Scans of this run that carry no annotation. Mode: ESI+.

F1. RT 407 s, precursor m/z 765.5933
MZ,Rel. Int.
125.0001,15
184.0726,176
185.0752,94
186.0774,74
187.0805,32
188.0812,11
578.5195,8
580.5380,47
624.5029,42
625.5209,22
722.4772,14
761.5881,46
763.1376,7
765.5998,999

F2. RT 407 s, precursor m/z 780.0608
MZ,Rel. Int.
353.3058,64
504.3434,20
639.5331,999
780.0617,239

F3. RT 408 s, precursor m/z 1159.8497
MZ,Rel. Int.
125.0002,66
166.0604,18
184.0733,598
504.3575,29
522.3545,26
528.3571,35
546.3525,24
627.5218,40
779.5579,25
780.5792,19
786.6227,19
788.6141,14
810.5931,279
1159.8534,999

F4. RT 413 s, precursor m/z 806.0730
MZ,Rel. Int.
184.0720,45
457.2024,17
504.3448,185
505.3485,91
603.5322,35
604.5365,29
651.5366,31
664.4471,23
664.9477,65
665.5510,86
747.4921,21
763.4590,29
765.4719,20
806.0775,999

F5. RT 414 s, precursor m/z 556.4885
MZ,Rel. Int.
257.2112,171
283.2267,93
285.2423,419
311.2576,297
313.2737,152
339.2896,196
521.4568,999
539.4673,62
556.4960,225

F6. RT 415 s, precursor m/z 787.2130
MZ,Rel. Int.
86.0974,32
124.9996,67
184.0724,999
185.0747,329
522.3549,21
523.3578,27
785.0678,103

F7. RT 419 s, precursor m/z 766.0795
MZ,Rel. Int.
120.9655,41
164.0078,186
265.2516,45
339.2889,53
603.5355,591
625.5194,999
643.5275,38
723.4956,518

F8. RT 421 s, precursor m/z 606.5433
MZ,Rel. Int.
233.1888,29
245.2251,14
263.2386,16
283.2265,30
285.2413,22
307.2267,17
309.2427,119
311.2560,38
337.2736,209
339.2896,178
497.4349,14
571.4713,219
589.4821,105
606.5472,999

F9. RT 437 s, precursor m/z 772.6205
MZ,Rel. Int.
184.0729,230
341.3053,15
342.3094,23
343.3106,13
629.5508,53
630.5559,61
631.5583,507
772.6146,999

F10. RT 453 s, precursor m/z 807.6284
MZ,Rel. Int.
184.0730,60
504.3454,37
506.3595,23
605.5529,16
623.5032,11
624.5063,51
624.5714,80
665.4587,21
666.5482,41
748.4990,70
748.5619,155
764.5239,13
805.0237,12
807.6378,999

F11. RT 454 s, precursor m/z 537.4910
MZ,Rel. Int.
57.0731,11
71.0872,11
85.1026,11
95.0852,12
109.1014,14
239.2377,13
281.2952,167
282.2800,441
299.3057,145
520.1323,9
537.4877,999

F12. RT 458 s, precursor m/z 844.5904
MZ,Rel. Int.
164.0087,15
182.1633,7
184.0735,39
186.0771,9
659.5960,35
681.5869,8
686.4407,17
703.5638,138
784.5083,27
784.5799,11
785.5441,39
786.6011,23
801.5424,75
844.5832,999

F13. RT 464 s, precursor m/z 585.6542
MZ,Rel. Int.
282.2767,42
283.2628,21
284.2637,21
311.3296,177
312.2591,66
312.3152,66
339.2885,92
550.4943,309
566.7177,60
568.5300,30
568.5809,999
571.5750,379
571.6015,240

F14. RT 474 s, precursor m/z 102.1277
MZ,Rel. Int.
57.0722,18
58.0668,113
60.0466,565
60.0834,363
72.0826,29
74.0980,61
102.1291,999

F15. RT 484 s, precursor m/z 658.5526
MZ,Rel. Int.
252.2662,21
264.2683,136
280.2982,72
282.2776,26
292.2994,702
310.3097,117
311.0466,15
339.2914,19
581.3476,23
593.3768,34
628.6376,58
640.6385,143
656.5416,25
658.5527,999

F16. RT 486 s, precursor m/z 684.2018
MZ,Rel. Int.
147.0645,14
207.0319,19
221.0842,48
266.9989,22
281.0510,32
295.1033,15
341.0182,174
355.0701,117
359.0287,37
397.3671,13
398.3726,14
400.9861,20
429.0896,293
684.2050,999

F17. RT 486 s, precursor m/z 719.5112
MZ,Rel. Int.
321.2104,480
339.2214,116
347.2279,32
377.2368,54
395.2471,26
578.5225,16
599.4717,17
603.4673,17
659.4932,693
719.5167,999

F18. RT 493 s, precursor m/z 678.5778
MZ,Rel. Int.
133.0858,40
263.2374,50
266.2486,32
312.3237,110
381.3018,221
407.3153,57
573.4926,71
601.5127,93
642.6561,59
660.6642,999
661.4536,34
661.5459,111
676.3889,34
678.5769,782

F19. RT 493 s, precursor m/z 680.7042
MZ,Rel. Int.
88.1134,320
309.3275,14
310.3112,19
327.3374,17
495.2679,9
593.6002,148
607.3967,12
663.4555,33
678.5121,8
680.7053,999

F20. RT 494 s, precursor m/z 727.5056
MZ,Rel. Int.
80.9477,35
454.3600,42
544.5057,36
552.5064,37
594.6006,13
668.5046,73
669.5426,618
669.5953,47
686.4370,34
694.4752,18
727.5035,999

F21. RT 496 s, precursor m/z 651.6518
MZ,Rel. Int.
59.0619,109
309.3279,6
310.3072,7
327.3343,8
593.5970,49
599.6046,18
633.6301,29
634.6382,8
651.6501,999

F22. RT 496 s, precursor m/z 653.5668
MZ,Rel. Int.
284.2939,10
326.2766,8
327.2870,13
328.2899,10
339.2879,50
340.2919,48
353.3043,46
354.3072,50
365.3022,10
594.6011,8
618.5528,219
635.6516,111
636.5655,22
653.5688,999

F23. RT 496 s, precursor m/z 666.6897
MZ,Rel. Int.
311.2944,226
314.2757,48
339.2879,54
340.2924,88
341.2946,67
366.3075,50
367.2827,66
367.3108,40
395.3150,131
575.5031,67
593.5968,56
631.5557,999
648.6285,83
649.5662,178

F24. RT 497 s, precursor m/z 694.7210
MZ,Rel. Int.
102.1277,100
253.2533,27
309.2762,72
310.3094,37
311.2948,76
407.2582,33
579.5338,999
593.5968,113
659.5754,27
677.5866,24
694.7181,476

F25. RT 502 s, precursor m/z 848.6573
MZ,Rel. Int.
184.0712,70
185.0771,9
577.5149,10
643.5994,10
665.6627,16
685.6125,16
707.5978,122
761.5867,12
789.4882,13
789.5758,154
789.6570,37
805.5682,49
830.6653,9
848.6519,999

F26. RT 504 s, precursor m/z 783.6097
MZ,Rel. Int.
146.9805,42
184.0730,39
363.2935,14
479.3715,19
501.3488,17
578.5213,61
599.5032,19
600.5063,175
723.4901,13
724.5004,254
753.5925,18
781.0308,18
783.6121,999

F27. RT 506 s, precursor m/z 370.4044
MZ,Rel. Int.
58.0679,22
73.0484,80
73.0580,21
129.0550,17
250.9717,39
266.9972,279
268.9791,56
281.0482,57
282.3145,57
285.0063,131
296.3071,25
352.3938,41
355.0682,486
370.4028,999

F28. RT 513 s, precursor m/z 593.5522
MZ,Rel. Int.
123.1144,6
137.1347,6
309.3280,34
310.3120,122
327.3397,32
515.5222,6
593.5505,999

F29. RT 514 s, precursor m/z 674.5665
MZ,Rel. Int.
250.2527,11
262.2540,51
264.2676,14
278.2824,9
280.2695,10
290.2840,69
308.2907,14
626.6361,10
638.6234,31
656.6356,274
674.5696,999

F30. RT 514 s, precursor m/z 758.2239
MZ,Rel. Int.
147.0653,18
184.0725,38
207.0311,16
221.0843,39
281.0513,173
299.0618,43
326.9668,16
341.0185,74
355.0705,71
359.0287,16
415.0375,63
429.0891,105
503.1085,149
758.2242,999

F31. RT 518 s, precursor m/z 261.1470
MZ,Rel. Int.
98.9748,999
99.9786,172
139.9994,348
141.0054,150
158.0096,29
159.0315,227
159.0500,58
160.0339,298
178.0439,92
200.0214,32

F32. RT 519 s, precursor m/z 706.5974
MZ,Rel. Int.
184.0733,108
185.0769,18
245.2228,16
381.3011,27
407.3123,95
409.3312,296
435.3515,23
601.5197,99
629.5381,35
688.6667,31
688.6964,43
689.5753,46
697.5724,153
706.5998,999

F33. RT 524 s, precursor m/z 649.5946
MZ,Rel. Int.
175.1473,30
262.2545,24
263.2563,54
264.2677,27
265.2706,26
283.2816,34
301.2827,23
562.4009,28
599.5767,25
613.6058,70
631.5887,25
631.6199,433
642.6234,63
649.5960,999

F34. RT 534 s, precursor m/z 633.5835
MZ,Rel. Int.
252.2670,112
253.2708,61
264.2684,999
265.2719,774
282.2787,161
283.2823,125
368.3890,22
369.3913,27
603.6278,78
615.6287,340
631.5917,27

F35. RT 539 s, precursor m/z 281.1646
MZ,Rel. Int.
121.0276,41
122.0306,42
123.0317,38
149.0225,580
150.0258,851
151.0276,999
205.0845,31
206.0889,58
207.0910,156
281.1645,93

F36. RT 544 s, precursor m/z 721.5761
MZ,Rel. Int.
397.2744,125
421.3678,9
424.3873,7
451.2193,20
580.5308,21
606.5554,7
686.6196,92
704.6295,11
719.2438,13
719.3025,25
721.5786,999

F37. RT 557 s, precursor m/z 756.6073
MZ,Rel. Int.
184.0722,17
337.2407,163
355.2507,57
360.3527,12
397.2952,18
415.3071,12
416.3102,14
573.4866,21
615.5030,9
644.5308,17
696.5856,307
697.4646,10
697.4854,9
756.6083,999

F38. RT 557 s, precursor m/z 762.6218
MZ,Rel. Int.
184.0723,223
185.0762,26
463.3763,87
465.3926,76
491.4088,195
493.4235,54
519.4435,139
545.4555,37
547.4717,97
573.4872,52
575.4998,73
601.5204,28
680.6208,999
702.6006,40

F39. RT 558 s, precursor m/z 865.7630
MZ,Rel. Int.
548.4772,90
565.4781,112
566.4811,93
574.4891,117
575.5044,71
576.5042,124
577.5165,138
578.5195,223
592.4929,69
604.5376,112
806.6381,57
830.7296,383
848.7371,67
865.7601,999

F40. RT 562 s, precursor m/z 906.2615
MZ,Rel. Int.
207.0319,8
221.0840,34
281.0508,39
295.1037,14
299.0620,9
341.0175,45
355.0704,133
359.0288,10
415.0383,12
429.0889,195
503.1087,19
651.1428,8
889.2344,12
906.2612,999

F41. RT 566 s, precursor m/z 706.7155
MZ,Rel. Int.
184.0726,106
322.3465,18
340.3577,48
358.3677,12
526.8982,17
629.5360,14
647.5459,29
670.6881,28
688.6970,550
689.5897,14
706.7079,999

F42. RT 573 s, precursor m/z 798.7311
MZ,Rel. Int.
162.9567,5
184.0715,22
391.2847,9
544.4401,6
544.5099,10
571.4626,5
657.5840,5
739.4448,7
739.4832,11
763.6802,13
780.6650,18
796.1181,6
798.7305,999

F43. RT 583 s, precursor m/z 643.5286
MZ,Rel. Int.
268.2987,8
296.3342,14
324.3630,29
339.2859,9
352.3952,16
355.2841,20
562.6340,36
580.6389,118
625.7324,7
641.4571,29
643.5275,999

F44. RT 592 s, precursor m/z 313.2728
MZ,Rel. Int.
57.0739,41
65.0455,59
91.0555,643
105.0351,22
109.1013,40
149.0223,907
205.0838,164
210.9238,28
225.2251,41
235.2039,33
239.0696,34
257.2452,122
295.2313,37
313.2722,999

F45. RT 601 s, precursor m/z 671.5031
MZ,Rel. Int.
135.1198,21
161.1308,9
169.0872,10
197.0805,152
203.1804,10
261.2568,12
303.1999,10
325.2901,10
391.3245,15
417.3215,15
573.4745,13
639.4647,14
643.5211,19
671.5013,999

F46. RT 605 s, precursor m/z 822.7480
MZ,Rel. Int.
521.4572,296
522.4615,802
523.4642,797
548.4766,158
549.4847,335
550.4928,534
551.4955,623
576.5081,348
577.5116,462
579.5262,98
604.5396,229
605.5430,373
805.7196,92
822.7466,999

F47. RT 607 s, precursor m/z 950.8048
MZ,Rel. Int.
381.2993,14
463.3783,23
465.3921,28
493.3890,153
509.3842,79
575.5032,20
603.5333,146
605.5227,13
619.5290,18
679.5742,29
763.6678,38
774.6628,18
792.6660,20
950.8010,999

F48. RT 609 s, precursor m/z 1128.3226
MZ,Rel. Int.
221.0840,30
281.0506,32
295.1027,19
299.0614,10
341.0190,18
355.0695,107
369.1210,13
415.0352,9
429.0880,122
503.1068,35
577.1209,8
651.1420,8
1111.2909,27
1128.3154,999

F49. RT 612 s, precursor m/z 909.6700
MZ,Rel. Int.
563.5035,131
564.5065,229
573.4854,24
574.4916,41
586.4918,38
610.4899,46
624.5068,29
636.5074,23
638.5219,23
640.5381,44
650.5217,35
851.7107,999
892.7485,92
909.6711,547

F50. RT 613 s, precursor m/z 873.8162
MZ,Rel. Int.
339.2899,117
547.4725,88
548.4763,152
573.4886,582
574.4915,837
575.5029,738
576.5062,999
601.5200,515
602.5231,844
603.5350,178
604.5383,370
630.5551,79
838.7380,82
856.7490,405

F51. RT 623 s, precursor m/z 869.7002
MZ,Rel. Int.
264.2673,19
265.2711,12
275.2374,11
289.2514,26
339.2896,11
563.5048,41
577.5190,17
587.5030,30
587.5955,14
599.5000,13
613.5165,23
627.5328,17
851.7487,61
869.7067,999

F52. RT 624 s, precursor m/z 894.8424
MZ,Rel. Int.
262.2531,38
264.2680,836
390.3750,30
563.5042,66
577.5220,31
612.6075,999

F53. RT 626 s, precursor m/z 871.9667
MZ,Rel. Int.
339.2891,96
547.4741,117
549.4836,286
573.4901,694
574.4816,111
575.5021,198
589.5175,178
601.5187,290
602.5160,73
603.5378,999
627.5303,104
853.7590,222
855.7385,75
857.7653,161

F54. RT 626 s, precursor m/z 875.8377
MZ,Rel. Int.
339.2907,97
340.2945,62
549.4899,94
550.4933,165
575.5045,745
576.5077,999
577.5192,522
578.5230,746
601.5210,269
602.5246,501
603.5358,507
604.5385,813
630.5559,78
858.7659,238

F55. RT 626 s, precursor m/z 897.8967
MZ,Rel. Int.
340.2932,311
573.4896,401
575.4980,467
591.5336,233
601.5117,340
603.5358,355
605.5411,284
615.5232,416
615.6223,330
627.5359,414
628.5389,290
629.5577,400
879.7742,999
895.7742,442

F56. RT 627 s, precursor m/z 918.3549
MZ,Rel. Int.
601.5188,29
603.5338,28
612.8875,148
613.8932,999
614.8986,165
918.3550,744

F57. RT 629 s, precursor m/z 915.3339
MZ,Rel. Int.
591.5288,35
603.5331,29
604.5388,43
609.8684,41
610.8728,386
611.8785,425
612.8846,237
613.8918,80
615.5308,55
616.5386,95
632.6332,63
633.6349,73
897.8809,49
915.3354,999

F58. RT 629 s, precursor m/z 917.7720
MZ,Rel. Int.
611.8801,8
612.8856,70
613.8931,391
614.8973,36
917.7611,999

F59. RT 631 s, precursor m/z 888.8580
MZ,Rel. Int.
265.2527,31
339.2900,51
563.5045,180
565.5193,24
575.5045,69
577.5204,153
589.5199,999
591.5349,208
601.5200,125
603.5361,690
615.5365,155
617.5517,88
629.5518,104
871.7779,116

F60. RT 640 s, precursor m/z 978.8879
MZ,Rel. Int.
289.2534,60
339.2903,137
601.5210,69
603.5370,123
605.5489,73
627.5369,383
629.5524,132
631.5686,100
653.5521,95
655.5686,999
679.5690,447
681.5834,63
943.8113,60
961.8265,500

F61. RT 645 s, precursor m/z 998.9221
MZ,Rel. Int.
88.1126,282
603.5330,21
604.5347,13
971.8149,40
995.7079,17
998.9133,999

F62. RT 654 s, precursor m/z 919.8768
MZ,Rel. Int.
591.5344,162
592.5381,302
603.5350,183
604.5386,368
605.5505,82
606.5543,168
617.5503,79
618.5544,171
619.5668,488
620.5703,999
631.5654,133
632.5698,265
646.5859,86
902.8277,64

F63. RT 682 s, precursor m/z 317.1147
MZ,Rel. Int.
93.0698,11
109.1011,51
121.1022,24
123.0787,36
191.1745,30
198.9949,15
214.9520,32
256.9651,321
258.9618,53
271.2480,18
274.9814,123
299.1592,57
299.2739,205
317.1152,999

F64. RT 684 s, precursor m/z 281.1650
MZ,Rel. Int.
121.0284,38
122.0307,39
123.0331,31
149.0229,618
150.0261,885
151.0282,999
206.0887,70
207.0909,184
221.0833,36
281.1652,109

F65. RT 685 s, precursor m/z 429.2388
MZ,Rel. Int.
80.9481,38
149.0447,67
236.9382,29
281.0515,97
309.2098,36
309.2759,33
310.2857,58
324.9850,56
327.9623,34
341.0158,186
341.0330,29
368.9161,27
371.1642,107
429.2423,999

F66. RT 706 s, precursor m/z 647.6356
MZ,Rel. Int.
57.0717,8
71.0858,6
85.1020,7
441.2911,8
645.5377,7
647.6341,999

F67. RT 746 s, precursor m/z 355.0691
MZ,Rel. Int.
73.0475,94
165.0689,37
186.9985,36
250.9666,66
266.9992,345
269.9559,36
285.0107,67
294.9196,60
294.9437,53
295.1013,38
295.1924,129
295.2092,60
313.2086,39
355.0702,999

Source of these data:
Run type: pooled QC
Method: QTOF positive mode
Data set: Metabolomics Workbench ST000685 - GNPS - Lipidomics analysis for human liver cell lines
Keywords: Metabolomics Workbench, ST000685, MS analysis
